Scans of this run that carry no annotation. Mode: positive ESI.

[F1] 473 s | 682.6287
88.0776 100
88.1138 999
313.2715 58
553.3102 68
647.4208 55
665.4564 422
665.5687 75

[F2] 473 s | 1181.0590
309.2760 43
310.2826 31
313.2720 194
339.2881 134
551.4987 578
569.4427 85
569.5139 65
577.5167 999
586.5286 168
586.5579 52
595.5281 140
612.5496 717
1172.3323 33
1181.0542 163

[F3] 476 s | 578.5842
266.2841 999
284.2952 140
312.3268 354
560.5746 929

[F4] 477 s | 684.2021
147.0663 19
207.0320 54
221.0845 53
267.0026 37
281.0508 41
324.9899 37
341.0168 248
355.0706 153
400.9884 24
429.0869 330
489.0465 13
684.2007 999

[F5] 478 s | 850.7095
521.4529 179
523.4698 34
533.4169 72
535.4348 39
549.4847 69
551.4283 43
559.4390 144
561.4465 83
575.4982 132
577.4468 74
577.5196 68
579.4628 40
587.4652 80
615.4921 37
797.6550 49
815.6710 296
833.6831 101
850.7059 999

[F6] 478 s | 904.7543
277.2158 62
573.4890 167
575.5030 151
587.4627 96
589.4775 276
590.4768 48
591.4909 224
601.5144 44
605.4709 50
613.4811 354
615.4939 69
617.5084 110
631.4906 56
851.6885 28
851.7096 98
869.7183 894
887.7154 341
904.7493 999

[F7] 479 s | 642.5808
339.2841 60
340.2883 125
341.2986 152
342.2946 148
343.2752 67
343.3089 69
344.3139 62
371.3043 62
383.3043 59
466.3966 142
467.4019 246
480.4118 93
481.4141 239
537.4748 68
565.5057 89
605.5381 62
606.5440 74
607.5466 999

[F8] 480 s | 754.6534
313.2734 162
339.2915 133
437.3639 33
453.3483 26
455.3725 294
463.3773 110
465.3968 69
467.4091 68
480.3721 29
481.3879 726
509.4106 27
523.4681 32
549.4831 271
577.5162 588
579.5249 37
719.6164 846
737.6215 398
754.6485 999

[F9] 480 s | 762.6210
155.1079 52
463.3400 47
465.3571 66
467.3755 50
489.3576 152
491.3719 105
573.4868 899
577.5197 72
745.5947 60
762.6212 999

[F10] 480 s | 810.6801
227.1284 74
491.3696 82
509.3816 306
511.3973 198
513.3688 12
519.3896 15
519.4205 14
536.3985 23
537.3972 83
550.4878 24
577.5145 30
579.5431 17
603.5352 17
605.5498 189
775.6353 264
792.6462 13
793.6581 43
810.6713 999

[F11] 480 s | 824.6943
309.2804 49
465.3570 177
467.3713 351
491.3714 641
493.3868 133
495.4399 103
533.4124 90
549.4861 235
551.4214 85
575.5012 411
577.5140 62
579.4612 62
607.4912 52
747.6068 62
789.6556 517
806.6738 61
807.6366 217
824.6868 999

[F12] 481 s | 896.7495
293.2093 25
467.3731 75
505.3869 26
523.3975 30
547.4690 39
549.4852 77
551.5010 145
565.4811 27
577.5047 26
587.4682 38
589.4771 66
605.4722 207
827.7032 66
843.7075 102
844.7208 32
861.7140 172
879.7029 34
896.7451 999

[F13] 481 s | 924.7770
467.3696 55
507.4037 50
533.4175 50
575.5017 51
577.5167 122
591.4955 53
592.4958 99
593.5032 115
615.4971 81
617.5037 46
632.4932 63
633.4984 119
855.7397 73
871.7291 125
873.7433 55
889.7186 142
907.7073 56
924.7673 999

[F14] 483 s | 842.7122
184.0734 119
383.2412 78
481.3558 78
491.3695 208
495.4021 252
509.3813 999
551.5055 519
560.4182 70
577.5168 77
579.5251 64
601.5157 70
657.5829 85
759.6378 112
765.6187 65
782.6234 82
791.6626 72
807.6578 92
825.6450 114

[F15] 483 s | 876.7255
547.4688 133
549.4877 58
561.4464 43
563.4628 125
575.4946 45
577.5120 54
585.4482 61
587.4657 82
591.4955 65
603.4598 164
603.5343 43
605.4759 54
613.4791 47
631.4860 47
823.6781 45
841.6873 291
859.6970 228
876.7211 999

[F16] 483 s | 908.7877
491.3703 76
505.3873 132
507.3996 128
533.4200 90
549.4861 645
575.5007 229
576.4990 83
577.5103 269
591.4973 282
592.5027 137
593.5007 203
599.5048 81
616.5012 190
617.5010 369
619.5263 184
855.7371 999
873.7368 785
891.7631 187

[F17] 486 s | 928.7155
577.5126 49
599.4986 232
601.5188 73
611.4606 88
613.4761 360
615.4953 303
617.5135 141
629.4744 300
631.4863 178
769.5936 163
781.6285 48
798.5781 50
798.6025 56
875.7095 213
893.7153 677
910.7148 115
911.6609 61
911.7310 999

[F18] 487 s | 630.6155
266.2839 273
284.2938 35
356.2874 41
357.2927 28
383.3167 30
384.3187 59
385.3213 59
411.3469 39
412.3493 130
413.3529 163
439.3800 27
440.3811 81
441.3851 109
468.4114 22
469.4162 33
497.4495 29
612.6058 341
630.6137 999

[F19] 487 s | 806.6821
491.4058 39
493.4244 190
507.3998 41
509.3862 45
509.4174 45
517.4214 66
519.4387 130
533.3939 73
535.4342 115
547.4710 110
561.4489 53
573.4874 49
575.4978 60
589.4805 118
591.4933 40
771.6471 451
789.6492 80
806.6761 999

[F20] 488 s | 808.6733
491.4091 45
493.4255 84
507.3671 78
509.3817 124
519.4397 177
521.4552 30
535.3964 155
547.4700 77
573.4881 65
575.4962 51
577.5160 96
579.5328 27
601.5182 35
605.5456 28
755.6496 29
773.6591 192
791.6611 124
808.6694 999

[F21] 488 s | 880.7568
521.3817 114
547.4712 70
549.4857 555
551.5010 73
563.4630 88
565.4822 53
571.4705 37
575.5001 82
577.5193 84
589.4790 895
591.4948 265
593.5117 32
603.5275 44
617.5109 116
827.7093 172
845.7122 469
863.7247 133
880.7473 999

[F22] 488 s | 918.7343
289.1822 22
549.4872 20
573.4828 33
575.5026 74
577.5171 145
585.4564 26
601.4476 34
603.4625 22
611.4623 34
619.4559 54
627.4596 66
645.4705 95
747.6106 32
865.6937 34
867.7004 129
883.6991 152
901.7098 188
918.7362 999

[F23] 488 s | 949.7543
493.3872 191
494.3905 170
602.5154 240
603.5294 232
604.5342 363
614.4741 163
615.4949 230
616.5017 301
617.5120 399
618.5118 679
620.5297 210
631.4851 281
632.4969 608
880.7366 147
896.7281 409
898.7610 514
913.7421 159
914.7455 999

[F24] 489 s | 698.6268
88.1135 593
239.2361 36
310.2822 48
313.2737 43
425.3236 298
439.3784 106
467.4083 133
495.4385 45
523.4716 68
551.4999 999
681.5743 51

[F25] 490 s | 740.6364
311.2575 104
313.2735 135
467.3722 370
523.4697 32
549.4864 999
550.4945 39
551.4982 222
567.4944 42
705.6002 33
723.6116 35
740.6347 687

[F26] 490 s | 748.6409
88.1138 541
263.2392 66
311.2540 66
437.3611 99
439.3751 76
451.3381 159
465.3841 70
477.3507 200
492.3678 77
519.4382 97
521.4517 80
545.4565 119
547.4627 109
573.4861 999
601.5259 64
713.5679 101
731.5579 75
731.5967 83

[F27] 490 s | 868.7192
491.3712 23
509.3816 183
517.3889 34
523.4695 214
535.3968 241
561.4510 133
577.4464 33
577.5158 202
589.4818 87
595.4532 51
605.4730 21
693.5636 123
773.6244 65
791.6352 53
817.6903 67
833.6854 71
851.6915 30
868.7202 999

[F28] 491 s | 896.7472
491.3718 65
505.3859 32
549.4846 70
551.5003 182
577.5178 61
587.4650 50
588.4669 33
589.4788 56
605.4726 146
623.4841 38
721.5852 52
827.7080 64
843.7001 88
844.7052 35
845.7128 70
861.7108 160
879.7206 70
896.7438 999

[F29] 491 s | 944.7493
575.5006 51
577.5169 27
599.4987 41
601.5159 30
603.5305 104
611.4672 23
613.4778 19
627.4555 48
629.4807 25
645.4670 100
647.4867 27
653.4761 18
671.4814 16
891.7015 41
893.7198 45
909.7032 120
927.7203 127
944.7447 999

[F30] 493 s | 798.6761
313.2723 36
467.4079 43
491.3948 23
491.4130 43
495.4377 82
497.3815 53
507.4005 59
519.4376 66
523.4727 119
525.4076 28
535.4373 56
547.4746 31
551.4981 46
577.5178 146
607.5636 39
763.6418 70
780.6466 25
798.6696 999

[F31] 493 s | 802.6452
467.3697 67
468.3737 142
469.3780 119
503.3715 120
505.3908 56
529.3865 51
545.4579 23
553.5117 30
575.4979 56
577.5313 31
599.4987 52
601.5075 27
603.5235 22
661.6082 406
767.6425 28
767.6818 51
785.6187 141
802.6367 999

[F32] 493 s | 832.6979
517.4229 46
519.4368 292
521.4551 34
535.4305 156
537.4492 35
543.4387 56
545.4510 122
547.4713 79
561.4470 132
571.4699 39
573.4844 116
589.4756 58
597.4821 46
615.4962 104
779.6525 44
797.6593 734
815.6652 93
832.6943 999

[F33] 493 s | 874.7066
293.2099 49
545.4552 63
547.4696 188
549.4868 88
575.4262 89
575.4991 39
577.4424 69
601.4424 117
601.5169 36
603.4581 148
611.4653 39
629.4720 124
821.6539 39
823.6780 133
839.6674 174
856.6973 40
857.6841 115
874.7064 999

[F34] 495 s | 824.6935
277.2184 39
493.4210 51
495.4382 218
517.4222 107
521.4526 124
533.4180 167
545.4551 68
549.4822 87
551.5023 36
561.4492 110
573.4874 60
577.5152 137
589.4786 130
771.6441 38
773.6601 137
789.6517 191
806.6761 39
824.6924 999

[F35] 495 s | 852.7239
277.2153 33
493.3860 36
521.4494 53
523.4684 300
535.4324 69
549.4833 106
561.4465 439
563.4623 39
575.5031 46
577.5171 304
579.4582 99
589.4783 157
607.4916 39
693.5618 125
799.6780 47
817.6843 421
835.6910 98
852.7200 999

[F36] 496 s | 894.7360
535.3975 73
549.4857 261
551.4999 83
561.4497 37
577.5149 30
587.4643 207
589.4790 91
603.4568 100
603.5307 32
615.4982 41
621.4708 103
719.5776 93
721.5950 37
773.6246 31
843.7025 197
859.6970 111
877.7050 86
894.7341 999

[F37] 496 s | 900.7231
289.1771 24
293.2111 29
571.4725 55
573.4830 93
575.5038 55
577.5167 46
587.4651 41
595.4681 24
601.4379 96
603.4559 154
611.4632 49
627.4571 165
629.4742 135
849.6929 85
865.6852 157
882.7128 61
883.6940 193
900.7157 999

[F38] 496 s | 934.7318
467.3689 40
491.3733 40
543.4053 18
549.4807 17
575.4979 148
577.5198 23
601.5146 46
602.5247 26
603.5292 39
616.4988 20
617.5088 98
618.5118 23
619.5208 77
810.6295 16
881.7460 40
899.7565 120
917.7628 33
934.7273 999

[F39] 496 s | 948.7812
277.2148 35
493.3893 29
601.5148 64
603.5284 134
613.4815 94
615.4934 68
617.5092 186
619.5291 93
629.4750 105
631.4901 107
633.5057 29
649.5019 21
879.7348 63
895.7321 103
897.7452 105
913.7423 279
931.7518 39
948.7776 999

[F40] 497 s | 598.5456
311.2585 40
313.2734 433
339.2889 442
340.2913 46
341.2941 36
563.5375 999
580.5356 58
581.5480 573

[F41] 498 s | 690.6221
161.1328 61
203.1790 50
297.2581 85
315.2684 216
341.3040 619
389.3041 489
417.2988 96
445.3269 99
467.4096 709
473.3626 133
501.3881 77
575.4942 36
655.5645 839
673.5745 999

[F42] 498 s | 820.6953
479.3731 217
503.4092 180
520.3987 120
521.3883 625
521.4492 115
522.4288 121
523.4019 255
524.4722 139
547.3979 253
547.4667 416
549.4515 215
575.4749 305
577.5269 128
601.5120 224
603.5300 262
771.5963 118
785.6555 999
803.6430 563

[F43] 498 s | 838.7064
479.3703 999
507.4466 77
522.4530 101
523.4702 114
550.4874 212
561.4712 72
565.4449 109
577.5112 198
578.5109 78
603.5131 70
603.5371 263
605.5599 91
653.5443 81
745.6243 79
761.6207 98
803.6393 126
803.6716 150
820.7081 74

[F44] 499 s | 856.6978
523.3942 38
543.4287 51
545.4504 51
557.4183 40
559.4354 104
561.4465 108
564.4692 46
565.4739 76
573.4895 37
593.5014 37
597.4795 39
599.4988 51
613.4831 72
768.5791 42
821.6736 155
821.7219 49
839.6693 182
856.6900 999

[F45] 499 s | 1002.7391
309.2756 142
437.3237 10
549.3820 11
559.4681 12
577.5110 97
601.5183 42
603.5472 32
625.4393 12
629.4537 16
687.5625 17
703.4653 13
872.6286 10
949.7651 15
984.7595 20
985.7518 61
994.2135 15
999.5077 15
1002.7390 999

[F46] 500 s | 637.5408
237.2230 50
339.2849 59
340.3018 30
355.2816 164
381.2989 836
383.3149 436
409.3252 190
549.4838 691
577.5108 79
602.4943 30
602.5219 85
602.5469 30
637.5380 999

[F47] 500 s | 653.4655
309.2770 187
310.2758 85
310.2944 64
340.3023 157
353.3152 91
355.2784 235
356.2821 69
381.2990 999
382.2952 213
383.3151 685
398.3360 164
399.3568 109
409.3361 123
548.4628 114
549.4794 926
577.5312 189
618.5502 388
635.6261 122

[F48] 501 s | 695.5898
59.0645 166
383.3166 16
407.2559 19
407.2988 21
409.3285 20
409.3532 14
547.4895 12
575.4982 52
579.5282 16
580.5374 390
693.4105 17
695.5882 999

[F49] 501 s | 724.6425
88.1144 444
425.3232 26
451.3433 53
465.3941 26
467.4042 17
479.3695 14
493.4171 18
495.4433 33
521.4590 77
523.4702 39
549.4816 24
575.5077 23
577.5170 234
605.5508 30
689.6240 14
724.6354 999

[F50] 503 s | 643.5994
355.2833 126
356.2883 140
369.2987 759
370.3030 918
383.3183 337
384.3195 567
397.3324 170
398.3359 292
425.3571 77
426.3667 130
454.3935 152
468.4136 207
482.4288 73
496.4464 120
510.4598 169
537.4862 149
538.4905 999
608.5574 729

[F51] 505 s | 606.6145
266.2837 440
284.2939 67
340.3574 173
588.6053 477
606.6138 999

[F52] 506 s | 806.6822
493.4219 191
507.4020 140
509.4166 130
519.4392 117
521.4521 66
533.4167 225
535.4347 164
547.4704 54
561.4483 176
563.4667 97
575.4993 123
589.4790 280
591.4931 92
601.5150 59
603.5302 52
617.5114 136
789.6554 258
806.6819 999

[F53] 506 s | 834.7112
261.2209 52
517.4209 85
519.4375 209
521.4530 170
535.4328 45
543.4375 63
545.4525 232
547.4682 331
563.4626 255
571.4683 100
573.4809 137
575.4984 46
591.4929 50
599.5001 88
781.6613 78
799.6754 999
817.6871 103
834.7081 824

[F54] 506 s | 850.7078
293.2103 100
521.4545 369
523.4694 249
543.4374 55
559.4343 171
561.4495 57
577.4442 427
577.5177 83
587.4619 67
589.4778 92
605.4733 250
615.4954 55
797.6639 72
799.6772 191
815.6704 248
832.6989 63
833.6801 86
850.7071 999

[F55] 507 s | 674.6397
215.1803 40
250.2501 41
262.2547 153
264.2655 89
280.2676 73
290.2784 42
295.2432 39
313.2516 123
337.2757 47
387.2910 347
388.2959 53
389.3023 93
612.6021 37
638.6301 72
639.5713 346
656.6317 723
657.5793 999
674.6431 147

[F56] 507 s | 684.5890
95.0886 14
264.2480 16
265.2480 22
383.3074 41
384.3161 74
385.3199 118
386.3207 152
387.3278 57
407.3148 34
408.3149 77
409.3207 172
410.3260 185
411.3178 31
411.3331 79
577.5068 109
578.5089 116
579.5112 272
684.5911 999

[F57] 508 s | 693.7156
88.1144 256
262.2536 67
337.2724 176
338.2755 147
339.2892 117
340.2946 106
393.3384 113
394.3399 130
395.3574 91
396.3146 60
396.3552 209
420.3237 71
576.4980 100
606.6199 83
630.6220 192
658.5800 999
676.5926 256
693.7205 584

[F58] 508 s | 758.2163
207.0316 26
221.0796 25
281.0511 192
295.1027 17
341.0172 99
355.0685 58
415.0347 82
429.0900 91
436.3486 21
466.3961 28
503.1035 139
524.4647 57
551.5037 47
552.5048 93
739.6484 87
740.5894 25
740.6354 42
758.2155 999

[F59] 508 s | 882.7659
549.4836 207
550.4852 88
551.4995 442
573.4841 117
577.5116 141
585.4484 196
587.4656 255
589.4812 101
590.4808 177
591.4922 999
593.5057 80
597.4847 218
794.5906 220
829.7224 111
847.7211 523
864.6731 246
865.6927 371
865.7399 241

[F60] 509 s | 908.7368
575.5003 97
576.5064 38
577.5162 591
591.4954 275
593.5087 62
599.5000 39
613.4831 35
616.4992 49
617.5109 999
855.7368 164
873.7456 392
891.7490 99

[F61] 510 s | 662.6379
266.2826 53
278.2850 499
296.2941 70
626.6155 94
644.6295 999
662.6440 243

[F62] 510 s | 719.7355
88.1125 407
397.3332 189
398.3332 229
421.3241 90
422.3259 87
424.3477 117
446.3274 104
447.3470 102
448.3443 92
474.3640 100
547.4701 217
548.4732 329
574.4808 177
604.5287 168
632.6246 211
702.5885 119
717.3119 90
719.7282 999

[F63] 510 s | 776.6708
88.1138 301
465.3911 23
479.3708 20
493.4277 16
503.3712 18
505.3896 12
517.4214 28
519.4389 84
521.4565 15
531.3980 14
545.4531 37
547.4688 96
549.4800 14
573.4856 100
575.4999 144
601.5126 21
759.6060 55
776.6629 999

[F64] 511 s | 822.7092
505.4199 147
507.4405 250
521.4515 233
523.3972 846
531.4392 229
533.4512 270
535.4746 191
545.4548 246
547.4703 194
549.4183 160
549.4880 174
559.4682 137
575.4936 206
577.5142 482
603.5319 466
773.6188 135
787.6755 999
805.6792 232

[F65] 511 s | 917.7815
289.2181 109
575.4988 102
576.5038 167
600.4681 79
601.5104 88
617.4948 108
617.5217 59
618.4818 83
620.4753 62
626.4834 69
644.4638 62
743.5710 63
757.5887 461
771.6106 150
881.7465 93
882.7181 999
899.7389 246
900.7277 781

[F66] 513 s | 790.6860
102.1288 143
277.2158 80
489.3525 75
491.3748 147
493.3831 85
495.4413 69
496.4396 143
517.3865 86
533.4185 91
534.4213 94
575.4966 100
590.4781 102
601.5137 999
603.5281 178
605.5482 440
755.6045 63
773.6262 97
773.6454 89

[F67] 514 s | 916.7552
289.2130 33
307.2274 22
575.4997 114
577.5179 29
599.4738 25
601.4777 60
603.5242 30
617.4745 49
619.4933 56
625.4743 91
643.4609 58
643.4893 60
865.6769 21
881.7197 405
898.7272 18
898.7721 19
899.7313 358
916.7553 999

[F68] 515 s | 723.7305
59.0639 121
88.1139 398
425.3571 57
426.3629 85
439.3820 66
449.3674 75
450.3684 102
451.3636 170
452.3678 104
467.3829 119
519.4556 98
551.5053 168
618.6167 375
636.6183 148
688.5989 57
706.4987 914
706.5886 89
723.7337 999

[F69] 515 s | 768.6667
313.2738 135
339.2898 115
467.3706 40
494.3918 30
495.3997 93
545.4534 48
551.4999 39
577.5168 999
578.5200 96
579.5237 220
595.5274 40
733.6301 33
751.6432 32
768.6616 504

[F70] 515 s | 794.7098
339.2881 257
477.3911 34
493.3849 50
495.4018 120
521.4180 198
575.5012 147
577.5158 163
603.5314 999
621.5399 51
759.6472 43
777.6583 62

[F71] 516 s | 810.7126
88.1143 46
493.4248 200
495.4402 505
519.4399 712
521.4555 999
523.4713 410
537.4427 85
547.4715 411
549.4863 463
551.4996 51
565.4760 49
575.5016 258
576.5055 40
577.5140 130
593.5060 37
775.6783 345
793.6854 257
810.7119 851

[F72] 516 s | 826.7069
313.2752 16
467.3681 11
495.4388 69
519.4398 172
523.4713 251
535.4351 149
547.4720 74
551.5031 110
563.4689 58
570.4533 10
575.5020 14
591.5000 12
597.4816 10
598.4878 10
601.5228 9
791.6763 23
808.6883 20
826.7047 999

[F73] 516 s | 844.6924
495.4351 29
543.4067 22
545.4164 270
547.4318 67
547.4700 36
549.4880 38
550.4891 42
571.4294 113
573.4871 46
575.4966 65
577.5226 31
578.5189 21
588.4680 24
603.5296 97
809.6426 40
826.6951 44
827.6710 533
844.6937 999

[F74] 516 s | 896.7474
467.3734 51
479.3705 21
493.3868 25
505.3883 47
535.3928 20
537.4075 21
549.4842 25
551.5007 244
577.5163 34
589.4788 161
605.4731 60
605.5383 21
623.4870 74
721.5924 55
845.7215 46
861.7128 58
879.7128 38
896.7485 999

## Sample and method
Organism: Homo sapiens
Sample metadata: method: positive ion mode; treatment: vehicle control (untreated); material: white adipose tissue
Title: Metabolomics Workbench ST000675 - GNPS - Effects of rosiglitazone treatment on lipid composition
